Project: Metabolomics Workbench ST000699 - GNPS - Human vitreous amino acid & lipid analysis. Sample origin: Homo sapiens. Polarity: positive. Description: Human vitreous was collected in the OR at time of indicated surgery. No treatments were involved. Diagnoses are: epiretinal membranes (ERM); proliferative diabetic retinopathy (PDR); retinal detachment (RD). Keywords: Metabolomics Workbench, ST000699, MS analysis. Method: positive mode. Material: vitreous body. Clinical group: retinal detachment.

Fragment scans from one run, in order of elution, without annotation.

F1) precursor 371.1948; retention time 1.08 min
mass_to_charge = [59.0627, 119.0879, 129.0585, 133.0621, 145.1030, 157.1046, 175.0168, 185.1374, 203.1448, 289.2036, 315.1346, 353.2075, 354.1830, 371.1983]
y = [100, 12, 10, 8, 10, 10, 8, 23, 17, 7, 34, 7, 18, 70]

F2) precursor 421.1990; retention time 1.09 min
mass_to_charge = [146.9803, 198.9597, 203.0446, 256.9659, 257.0049, 259.0007, 262.9813, 275.0056, 300.9565, 300.9901, 321.1465, 338.9664, 356.9756, 421.1974]
y = [2, 4, 1, 10, 4, 1, 5, 4, 1, 4, 7, 11, 2, 100]

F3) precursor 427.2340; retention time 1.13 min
mass_to_charge = [59.0630, 59.0832, 104.9944, 160.1152, 427.2375]
y = [38, 4, 5, 3, 100]

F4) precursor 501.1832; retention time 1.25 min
mass_to_charge = [59.0627, 102.1288, 103.1319, 258.9463, 343.2238, 375.9703, 418.9338, 419.1845, 433.1303, 438.9997, 440.9758, 499.5752]
y = [100, 56, 4, 7, 4, 5, 11, 84, 9, 6, 20, 12]

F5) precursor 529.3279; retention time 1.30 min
mass_to_charge = [59.0619, 263.1284, 277.1071, 338.9381, 409.1440, 436.7769, 466.8891, 469.1657, 469.2738, 470.1680, 529.3235]
y = [10, 3, 3, 2, 4, 2, 1, 43, 2, 2, 100]

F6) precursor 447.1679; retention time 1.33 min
mass_to_charge = [149.0375, 161.0358, 179.0453, 280.9547, 324.9593, 335.0480, 391.1055, 447.1741]
y = [3, 47, 11, 7, 19, 42, 100, 65]

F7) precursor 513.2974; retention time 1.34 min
mass_to_charge = [59.0631, 89.0599, 258.8963, 453.1554, 453.1903, 454.1488, 455.1689, 513.2908]
y = [20, 3, 5, 89, 35, 7, 2, 100]

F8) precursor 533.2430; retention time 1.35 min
mass_to_charge = [59.0631, 119.0862, 256.9680, 414.9655, 424.2136, 465.2312, 477.2156, 516.2544, 533.2426]
y = [17, 6, 10, 11, 6, 3, 20, 7, 100]

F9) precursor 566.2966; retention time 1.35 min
mass_to_charge = [88.1134, 133.0658, 134.0652, 280.1286, 371.2332, 415.2047, 449.1652, 449.1988, 479.1905, 505.1980, 506.2692, 549.2461, 549.2728, 566.3024]
y = [41, 7, 3, 9, 3, 9, 5, 4, 16, 8, 5, 19, 9, 100]

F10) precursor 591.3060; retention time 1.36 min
mass_to_charge = [59.0626, 89.0592, 177.1121, 204.0494, 248.2097, 291.2307, 292.2340, 368.0729, 393.0864, 447.2511, 449.1472, 574.2339, 574.4032, 591.3055]
y = [7, 5, 5, 3, 4, 5, 6, 8, 12, 2, 12, 36, 40, 100]

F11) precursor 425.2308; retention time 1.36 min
mass_to_charge = [99.0455, 133.0664, 133.0885, 135.0802, 141.0906, 291.1572, 365.0028]
y = [4, 100, 14, 21, 34, 52, 8]

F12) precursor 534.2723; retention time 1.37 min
mass_to_charge = [88.1131, 279.1069, 337.1710, 361.1209, 377.0921, 414.9505, 414.9715, 417.1240, 417.1566, 433.1556, 517.1997, 517.2142, 517.2422, 534.2712]
y = [49, 7, 7, 8, 6, 17, 6, 8, 8, 8, 6, 17, 19, 100]

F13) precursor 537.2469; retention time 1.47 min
mass_to_charge = [59.0630, 123.0944, 133.0844, 281.0479, 282.0531, 372.9449, 428.7656, 431.1610, 449.1974, 457.3470, 479.1962, 520.2363, 537.2457]
y = [32, 4, 2, 6, 6, 12, 6, 4, 6, 8, 16, 4, 100]

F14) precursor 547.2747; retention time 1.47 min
mass_to_charge = [59.0632, 119.0882, 133.0862, 291.2435, 292.2322, 341.1428, 383.1234, 383.1419, 425.1488, 427.1256, 479.2001, 487.1607, 530.3774, 547.2761]
y = [16, 8, 5, 11, 11, 4, 4, 20, 10, 10, 4, 4, 41, 100]

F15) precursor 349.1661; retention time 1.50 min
mass_to_charge = [120.9669, 128.9513, 149.0289, 236.0042, 267.1596, 267.1962, 271.9407, 285.1752, 289.1517, 293.1808, 349.1645]
y = [5, 2, 5, 3, 98, 3, 17, 36, 10, 4, 100]

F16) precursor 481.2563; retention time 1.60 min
mass_to_charge = [59.0651, 119.0852, 133.0640, 254.9084, 338.9684, 372.1124, 420.9761]
y = [16, 100, 8, 32, 56, 39, 84]

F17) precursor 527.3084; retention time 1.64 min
mass_to_charge = [59.0646, 88.1133, 113.0955, 133.0836, 274.9102, 302.0085, 327.1989, 378.9837, 389.0424, 407.0297, 467.1723, 483.1756, 527.3055]
y = [20, 5, 41, 1, 5, 2, 22, 7, 4, 2, 51, 52, 100]

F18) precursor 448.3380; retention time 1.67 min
mass_to_charge = [133.0845, 133.0935, 177.1141, 221.1413, 225.0444, 225.0679, 281.1300, 340.2095, 348.7257, 413.3392, 413.3831, 415.2553, 431.2115, 448.3371]
y = [6, 5, 11, 8, 10, 4, 5, 22, 26, 4, 4, 4, 100, 35]

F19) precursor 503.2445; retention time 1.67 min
mass_to_charge = [59.0634, 88.1157, 105.0690, 119.0855, 120.0885, 256.9608, 338.9550, 369.1839, 380.9043, 420.9688, 420.9832, 503.2488]
y = [20, 9, 10, 21, 7, 3, 3, 51, 6, 19, 10, 100]

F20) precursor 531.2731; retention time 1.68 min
mass_to_charge = [59.0633, 119.0870, 133.0650, 235.1431, 243.0968, 307.1282, 373.2090, 397.2054, 411.1665, 427.2205, 531.2724]
y = [3, 40, 14, 5, 1, 3, 8, 7, 2, 5, 100]

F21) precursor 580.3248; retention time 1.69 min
mass_to_charge = [119.0854, 133.0647, 149.0959, 263.1268, 279.1285, 307.1167, 397.2008, 411.1728, 429.1809, 497.0914, 531.2732, 539.1398, 562.2810, 580.3236]
y = [19, 6, 34, 6, 3, 3, 5, 5, 2, 14, 100, 20, 3, 10]

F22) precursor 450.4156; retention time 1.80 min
mass_to_charge = [59.0619, 88.1126, 433.1455, 433.2049, 450.4185]
y = [8, 100, 29, 23, 95]

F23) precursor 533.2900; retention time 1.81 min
mass_to_charge = [59.0624, 119.0860, 146.9794, 237.1712, 272.2643, 328.2848, 328.2964, 427.1362, 473.2645, 473.2820, 474.2391, 474.2724, 533.2856]
y = [4, 24, 38, 40, 8, 28, 13, 69, 16, 16, 43, 100, 67]

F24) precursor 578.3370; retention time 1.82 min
mass_to_charge = [88.1134, 102.1280, 119.0851, 435.1587, 479.2274, 480.8276, 561.2592, 561.2709, 578.3369]
y = [22, 29, 2, 7, 2, 3, 4, 3, 100]

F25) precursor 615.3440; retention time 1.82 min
mass_to_charge = [59.0625, 59.0699, 89.0614, 90.0629, 133.0851, 134.0906, 177.1090, 221.1365, 372.2289, 415.2542, 416.2573, 533.3404, 598.4604, 615.3453]
y = [9, 3, 11, 4, 22, 4, 10, 5, 6, 41, 47, 3, 9, 100]

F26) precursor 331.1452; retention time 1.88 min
mass_to_charge = [91.0547, 92.0577, 149.0211, 205.0989, 220.1232, 223.1494, 234.1379, 235.1482, 237.1635, 263.0965, 281.1074, 313.1369, 314.1416, 331.1465]
y = [7, 5, 9, 12, 72, 5, 5, 100, 7, 5, 7, 6, 12, 39]

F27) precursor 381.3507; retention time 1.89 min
mass_to_charge = [89.0600, 90.0641, 133.0873, 134.0925, 151.1020, 177.1142, 195.1233, 196.1256, 252.0531, 260.9630, 278.9702, 351.2222, 363.1475, 364.3159]
y = [13, 7, 26, 4, 4, 10, 72, 65, 8, 8, 7, 4, 4, 100]

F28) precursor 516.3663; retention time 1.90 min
mass_to_charge = [127.1126, 155.1430, 327.2528, 354.1503, 355.2843, 413.2591, 457.2896, 499.2767, 516.3668]
y = [8, 4, 55, 2, 100, 2, 16, 4, 32]

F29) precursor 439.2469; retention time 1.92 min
mass_to_charge = [107.0884, 119.0838, 129.0525, 133.0655, 135.0812, 157.1004, 159.1188, 161.1312, 207.1009, 239.1424, 263.1284, 305.1693, 319.1979, 439.2461]
y = [4, 5, 6, 7, 17, 4, 5, 5, 11, 4, 14, 4, 5, 100]

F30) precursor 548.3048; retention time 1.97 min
mass_to_charge = [104.1087, 119.0862, 133.0657, 162.9467, 235.1455, 263.1260, 397.1996, 411.1819, 433.2072, 489.2354, 492.2788, 496.7545, 531.2734, 548.3075]
y = [4, 15, 3, 2, 1, 5, 6, 2, 1, 14, 5, 1, 43, 100]

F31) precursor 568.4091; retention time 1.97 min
mass_to_charge = [104.1081, 184.0736, 492.3448, 510.3552, 568.4063]
y = [3, 12, 6, 100, 11]

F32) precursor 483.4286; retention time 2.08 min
mass_to_charge = [89.0606, 90.0639, 133.0853, 134.0891, 177.1115, 178.1152, 195.1218, 239.1485, 240.1521, 283.1750, 284.1785, 466.3812, 481.8618]
y = [22, 4, 33, 10, 15, 7, 3, 4, 3, 100, 92, 50, 2]

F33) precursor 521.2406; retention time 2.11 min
mass_to_charge = [117.0096, 147.0203, 172.1226, 195.0417, 213.0523, 259.0110, 313.1214, 349.2349, 370.1946, 447.1668, 448.1934, 465.1829, 504.2571, 521.2359]
y = [3, 3, 4, 10, 24, 39, 4, 3, 3, 2, 11, 100, 27, 8]

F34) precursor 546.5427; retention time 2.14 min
mass_to_charge = [155.1409, 327.2439, 329.2691, 355.2787, 355.2920, 356.2868, 357.2884, 357.3187, 377.0906, 384.3097, 385.2796, 385.3188, 511.3486, 529.3852]
y = [12, 7, 7, 23, 19, 56, 91, 8, 25, 37, 16, 100, 5, 18]

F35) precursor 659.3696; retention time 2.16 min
mass_to_charge = [87.0558, 129.1011, 129.1321, 171.1522, 459.2746, 553.2402, 553.2615, 617.2091]
y = [22, 96, 7, 3, 9, 35, 100, 21]

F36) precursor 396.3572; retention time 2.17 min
mass_to_charge = [89.0614, 133.0825, 134.0889, 135.0912, 195.1237, 196.1270, 197.1277, 295.1931, 296.2086, 313.2054, 331.2214, 355.2146, 379.3354, 396.3593]
y = [9, 7, 7, 7, 22, 29, 29, 100, 7, 33, 5, 12, 41, 36]

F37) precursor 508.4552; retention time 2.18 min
mass_to_charge = [88.1125, 147.0202, 321.0300, 322.0352, 323.0349, 337.1842, 377.0910, 378.0943, 379.0941, 434.1619, 435.1579, 491.2241, 491.2821, 508.4501]
y = [16, 10, 8, 15, 15, 9, 14, 36, 63, 26, 87, 100, 9, 24]

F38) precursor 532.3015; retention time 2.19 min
mass_to_charge = [119.0858, 120.0891, 133.0648, 134.0680, 235.1479, 236.1476, 263.1258, 264.1297, 307.1213, 308.1181, 397.2017, 398.2045, 411.1817, 412.1820]
y = [100, 35, 19, 6, 4, 5, 6, 5, 4, 4, 5, 15, 5, 11]

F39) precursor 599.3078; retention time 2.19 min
mass_to_charge = [69.0462, 119.0863, 133.0612, 219.1717, 263.1271, 307.1149, 397.1955, 397.2075, 411.1870, 477.1448, 495.1697, 531.2750, 582.2610, 599.3094]
y = [12, 29, 4, 10, 10, 5, 3, 6, 5, 13, 6, 92, 4, 100]

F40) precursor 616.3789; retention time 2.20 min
mass_to_charge = [86.0718, 86.0967, 119.0840, 415.2136, 428.7624, 556.0872, 556.2686, 575.2271, 616.3797]
y = [36, 18, 16, 100, 20, 69, 46, 35, 49]

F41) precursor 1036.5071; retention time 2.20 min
mass_to_charge = [119.0844, 397.2017, 411.1806, 531.2734, 548.2999, 1036.5034]
y = [3, 6, 3, 100, 45, 33]

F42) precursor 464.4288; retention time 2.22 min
mass_to_charge = [88.1134, 153.0895, 171.1385, 341.0186, 447.3413, 464.4293]
y = [95, 3, 13, 7, 3, 100]

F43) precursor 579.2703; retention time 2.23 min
mass_to_charge = [119.0851, 301.2095, 415.1685, 445.2125, 457.1798, 519.1932, 579.2725]
y = [1, 13, 6, 2, 2, 6, 100]

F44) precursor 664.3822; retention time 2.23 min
mass_to_charge = [134.1145, 259.1678, 261.1255, 265.1086, 295.1183, 379.0706, 399.1806, 517.2205, 531.2692, 535.2278, 591.2863, 647.2316, 647.3631, 664.3768]
y = [4, 3, 2, 3, 15, 5, 3, 6, 7, 15, 3, 5, 49, 100]

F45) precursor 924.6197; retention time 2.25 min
mass_to_charge = [195.1223, 377.3256, 394.3525, 531.2723, 924.6294]
y = [30, 63, 100, 5, 4]

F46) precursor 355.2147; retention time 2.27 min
mass_to_charge = [295.1946, 296.1980, 313.2062, 331.2172]
y = [100, 4, 35, 4]

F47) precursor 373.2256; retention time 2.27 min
mass_to_charge = [98.9725, 271.9421, 295.1948, 313.1630, 313.2086, 315.1593, 332.1827, 332.2788, 355.2121, 355.2806, 356.1096, 373.2227]
y = [3, 11, 100, 7, 23, 9, 4, 8, 21, 6, 13, 25]

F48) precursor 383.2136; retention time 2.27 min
mass_to_charge = [57.0758, 83.0513, 104.9943, 119.0857, 135.0194, 147.0837, 147.1159, 211.0516, 267.1167, 283.1496, 301.2108, 301.2453, 323.1800, 327.1307]
y = [14, 34, 10, 95, 11, 15, 39, 9, 17, 29, 100, 14, 29, 29]

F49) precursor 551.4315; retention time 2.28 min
mass_to_charge = [119.0853, 120.0886, 133.0665, 237.1628, 238.1711, 264.1245, 295.1960, 309.1367, 310.1306, 313.2059, 399.2150, 533.2618, 534.2891, 551.4322]
y = [23, 13, 5, 7, 7, 4, 98, 8, 8, 36, 6, 5, 100, 69]

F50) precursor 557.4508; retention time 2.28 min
mass_to_charge = [59.0622, 301.2116, 437.1963, 453.2026, 557.4519]
y = [5, 100, 2, 5, 18]

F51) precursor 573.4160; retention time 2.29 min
mass_to_charge = [256.9690, 317.1868, 355.2845, 383.3191, 384.3174, 412.3581, 453.1834, 454.1837, 471.1940, 472.1537, 513.1154, 513.3344, 532.1640, 573.4123]
y = [7, 10, 8, 10, 19, 12, 72, 9, 32, 3, 3, 5, 3, 100]

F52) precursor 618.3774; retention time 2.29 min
mass_to_charge = [88.1129, 119.0837, 301.2122, 397.2238, 531.2747, 558.4349, 559.3483, 576.4571, 618.3770]
y = [26, 1, 1, 1, 5, 4, 2, 1, 100]

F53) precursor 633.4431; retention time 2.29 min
mass_to_charge = [355.2796, 377.1965, 395.2125, 551.4416, 573.4177, 574.4133, 591.4269, 633.4521]
y = [5, 9, 3, 2, 64, 2, 18, 100]

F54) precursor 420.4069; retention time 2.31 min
mass_to_charge = [88.1132, 171.1382, 255.9806, 301.2155, 313.0080, 325.0381, 335.1856, 355.0717, 360.2290, 371.1018, 379.2055, 385.3242, 403.1400, 420.4055]
y = [100, 27, 12, 20, 19, 17, 17, 23, 12, 23, 8, 9, 12, 64]

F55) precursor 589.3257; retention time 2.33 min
mass_to_charge = [59.0631, 119.0841, 311.2564, 531.2722, 589.3258]
y = [14, 1, 2, 1, 100]

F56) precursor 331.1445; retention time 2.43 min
mass_to_charge = [91.0551, 149.0181, 150.0269, 206.0907, 219.1093, 220.1250, 227.1784, 235.1479, 251.1451, 271.9420, 299.1180, 312.9209, 314.1507, 331.1472]
y = [17, 6, 7, 8, 7, 76, 9, 65, 8, 14, 6, 6, 10, 100]

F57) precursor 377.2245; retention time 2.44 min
mass_to_charge = [98.9766, 119.0883, 175.1508, 201.0694, 214.9577, 256.1685, 256.9647, 267.2090, 274.9767, 292.9870, 316.9883, 317.0219, 336.1856, 377.2226]
y = [5, 2, 2, 2, 3, 2, 100, 4, 29, 3, 2, 5, 4, 22]

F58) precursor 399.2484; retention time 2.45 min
mass_to_charge = [55.0592, 59.0624, 101.0982, 174.9438, 180.9774, 199.0717, 214.9622, 256.9644, 274.9734, 277.0805, 299.1655, 328.1719, 338.9681, 356.9744]
y = [3, 5, 9, 3, 5, 17, 5, 41, 10, 3, 27, 6, 100, 23]

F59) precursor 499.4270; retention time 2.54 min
mass_to_charge = [89.0643, 91.0648, 133.0863, 179.1171, 283.1691, 284.1777, 285.1805, 286.1841, 286.2024, 318.9739, 373.9944, 378.9371, 482.4066, 499.4308]
y = [5, 4, 6, 6, 6, 9, 44, 31, 4, 6, 8, 7, 18, 100]

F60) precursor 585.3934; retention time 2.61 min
mass_to_charge = [163.1099, 164.1165, 204.1418, 219.1742, 220.1761, 221.1798, 568.3772, 585.3915]
y = [3, 3, 3, 57, 69, 27, 3, 100]

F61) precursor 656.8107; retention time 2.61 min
mass_to_charge = [337.0247, 525.1783, 526.1826, 527.1845, 581.2416, 582.2440, 583.2470, 637.3036, 638.3064, 639.3098, 654.3290, 656.8088]
y = [2, 4, 5, 9, 13, 10, 42, 36, 2, 100, 4, 9]

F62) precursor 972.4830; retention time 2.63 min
mass_to_charge = [581.2405, 637.3036, 654.3303, 972.4788]
y = [13, 100, 29, 20]

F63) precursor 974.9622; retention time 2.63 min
mass_to_charge = [581.2410, 637.3021, 638.3040, 639.3099, 640.3068, 654.3282, 655.3340, 656.3273, 659.2828, 966.4420, 974.9540]
y = [13, 100, 12, 10, 5, 17, 3, 3, 70, 4, 67]

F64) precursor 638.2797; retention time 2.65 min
mass_to_charge = [337.0245, 338.0279, 393.0863, 394.0914, 470.1227, 525.1790, 526.1844, 581.2425, 582.2471, 621.3108]
y = [7, 3, 6, 4, 4, 10, 29, 18, 100, 6]

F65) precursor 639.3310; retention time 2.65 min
mass_to_charge = [337.0229, 338.0260, 339.0322, 393.0857, 394.0909, 395.0948, 470.1173, 471.1277, 526.1816, 527.1877, 581.2454, 582.2457, 583.2479, 622.3126]
y = [5, 4, 3, 3, 4, 5, 2, 3, 12, 26, 2, 23, 100, 10]

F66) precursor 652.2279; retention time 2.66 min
mass_to_charge = [579.2092, 581.2354, 583.2753, 635.2858, 637.2902, 637.3247, 643.2992, 643.3090]
y = [7, 3, 11, 100, 6, 2, 6, 3]

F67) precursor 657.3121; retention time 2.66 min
mass_to_charge = [525.1830, 526.1839, 527.1830, 528.1883, 581.2408, 582.2441, 583.2502, 584.2513, 637.3045, 638.3090, 639.3151, 640.3154, 654.3300, 655.3326]
y = [4, 3, 5, 6, 18, 9, 13, 36, 35, 24, 10, 100, 3, 3]

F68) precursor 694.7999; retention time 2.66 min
mass_to_charge = [525.1844, 565.2841, 579.5358, 581.2448, 637.3080, 654.3308, 656.2796, 660.2952, 665.2768, 677.3790, 677.4127, 686.2908, 686.3221, 694.8042]
y = [17, 5, 85, 56, 100, 11, 30, 8, 10, 6, 14, 32, 5, 74]

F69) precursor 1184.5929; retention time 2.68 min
mass_to_charge = [119.0856, 397.2022, 411.1825, 531.2740, 548.2993, 637.3019, 1184.6014]
y = [2, 5, 3, 100, 11, 5, 42]

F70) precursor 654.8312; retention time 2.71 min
mass_to_charge = [337.0242, 393.0869, 469.1176, 525.1802, 581.2424, 582.2467, 637.3038, 638.3107]
y = [7, 7, 4, 22, 73, 6, 100, 17]

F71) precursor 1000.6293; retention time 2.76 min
mass_to_charge = [89.0602, 151.0965, 347.3142, 347.3474, 364.3415, 470.3509, 637.3112, 1000.6362]
y = [2, 40, 46, 2, 100, 3, 4, 56]

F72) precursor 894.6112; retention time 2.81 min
mass_to_charge = [151.0962, 347.3165, 364.3424, 397.1999, 531.2748, 548.2941, 554.2612]
y = [33, 49, 100, 2, 18, 2, 3]

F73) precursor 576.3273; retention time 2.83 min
mass_to_charge = [119.0859, 133.0634, 135.0814, 235.1491, 263.1242, 307.1185, 397.2054, 411.1730, 411.1856, 531.2756, 532.2704, 559.2855, 559.3055, 576.3337]
y = [26, 7, 3, 2, 9, 5, 8, 4, 3, 100, 2, 3, 3, 79]

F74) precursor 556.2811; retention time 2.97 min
mass_to_charge = [107.0492, 131.0870, 159.0801, 175.0150, 231.0759, 253.1196, 357.0685, 371.1020, 372.0973, 373.0995, 483.1899, 539.2537]
y = [2, 3, 20, 5, 4, 3, 4, 2, 3, 4, 8, 100]

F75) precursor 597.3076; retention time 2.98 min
mass_to_charge = [59.0619, 455.1304, 537.2698, 595.3774, 597.3088]
y = [10, 15, 4, 6, 100]

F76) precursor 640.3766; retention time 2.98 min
mass_to_charge = [102.1290, 159.0784, 543.0790, 554.2511, 599.1318]
y = [100, 21, 51, 39, 54]

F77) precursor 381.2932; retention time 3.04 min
mass_to_charge = [102.1305, 258.9773, 260.9589, 276.9866, 280.0958, 298.9586, 381.2965]
y = [4, 7, 10, 8, 7, 11, 100]

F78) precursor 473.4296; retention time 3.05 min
mass_to_charge = [59.0624, 88.1129, 353.2074, 413.2614, 473.4322]
y = [17, 100, 6, 13, 72]

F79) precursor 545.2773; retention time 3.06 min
mass_to_charge = [165.0315, 183.0429, 229.0017, 356.2874, 361.0916, 378.9266, 379.1075, 383.3184, 384.3150, 435.1690, 545.2839]
y = [6, 22, 53, 9, 4, 3, 13, 5, 4, 100, 35]

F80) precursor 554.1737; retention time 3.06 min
mass_to_charge = [207.0363, 223.0620, 225.0429, 266.9981, 281.0542, 297.0866, 355.0685, 371.0995, 419.1818, 420.1846, 445.1195, 519.1328, 537.1533, 554.1721]
y = [6, 26, 11, 21, 22, 9, 68, 100, 14, 18, 7, 7, 13, 19]

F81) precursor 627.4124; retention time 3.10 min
mass_to_charge = [219.1730, 466.4081, 627.4130]
y = [100, 2, 54]

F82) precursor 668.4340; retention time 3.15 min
mass_to_charge = [59.0648, 309.2061, 310.2143, 323.2232, 324.2288, 341.2391, 342.2322, 402.2594, 582.2648, 607.4913, 608.2723, 608.4978, 626.5153, 668.4353]
y = [11, 30, 25, 50, 47, 26, 15, 10, 17, 20, 10, 73, 12, 100]

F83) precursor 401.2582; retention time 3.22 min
mass_to_charge = [59.0601, 256.9759, 309.2036, 323.2247, 341.2172, 341.2278, 341.2445, 343.1923, 343.2093, 360.2127, 383.2483, 383.3091, 401.2562]
y = [4, 4, 18, 100, 14, 19, 14, 5, 10, 5, 45, 10, 21]

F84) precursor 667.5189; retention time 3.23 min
mass_to_charge = [309.2121, 323.2258, 327.2246, 341.2374, 359.2450, 367.2758, 383.2475, 401.2531, 607.4952, 625.5021, 665.3670, 667.5190]
y = [15, 40, 5, 15, 1, 2, 6, 2, 46, 5, 2, 100]

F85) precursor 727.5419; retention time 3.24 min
mass_to_charge = [309.2092, 323.2239, 327.2200, 341.2346, 383.2506, 443.2675, 607.4940, 625.5068, 667.5174, 685.5314, 727.5366]
y = [9, 14, 3, 5, 10, 22, 22, 2, 100, 4, 10]

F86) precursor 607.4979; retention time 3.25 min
mass_to_charge = [301.1411, 323.1949, 323.2260, 341.2361, 341.2635, 547.2381, 607.4977]
y = [2, 3, 100, 32, 2, 5, 87]

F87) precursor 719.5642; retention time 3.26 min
mass_to_charge = [244.1905, 329.2375, 367.2826, 393.2772, 413.0775, 413.2635, 621.2270, 659.4800, 661.4623, 677.2939, 702.4437, 717.2447, 719.5591]
y = [1, 6, 2, 1, 1, 20, 1, 2, 1, 1, 1, 1, 100]

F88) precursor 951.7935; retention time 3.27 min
mass_to_charge = [309.2121, 323.2260, 341.2346, 607.4949, 625.5118, 667.5170, 891.7581, 951.7859]
y = [3, 6, 2, 18, 3, 100, 14, 27]

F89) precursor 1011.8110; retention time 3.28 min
mass_to_charge = [309.2083, 415.2144, 607.4966, 667.5161, 668.5179, 685.5244, 726.4718, 727.4434, 727.5438, 727.5831, 951.7125, 951.7657, 951.7969, 1011.8104]
y = [4, 3, 3, 100, 4, 5, 3, 4, 6, 6, 19, 8, 16, 58]

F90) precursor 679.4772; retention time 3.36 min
mass_to_charge = [100.1120, 521.3803, 573.2539, 679.4745]
y = [13, 14, 3, 100]

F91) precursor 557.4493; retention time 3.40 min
mass_to_charge = [59.0626, 89.0621, 167.0811, 167.1212, 357.0685, 374.1058, 413.2618, 453.2217, 496.9599, 497.0456, 497.2133, 497.3052, 540.1394, 557.4566]
y = [37, 8, 19, 11, 5, 41, 14, 25, 11, 15, 33, 11, 8, 100]
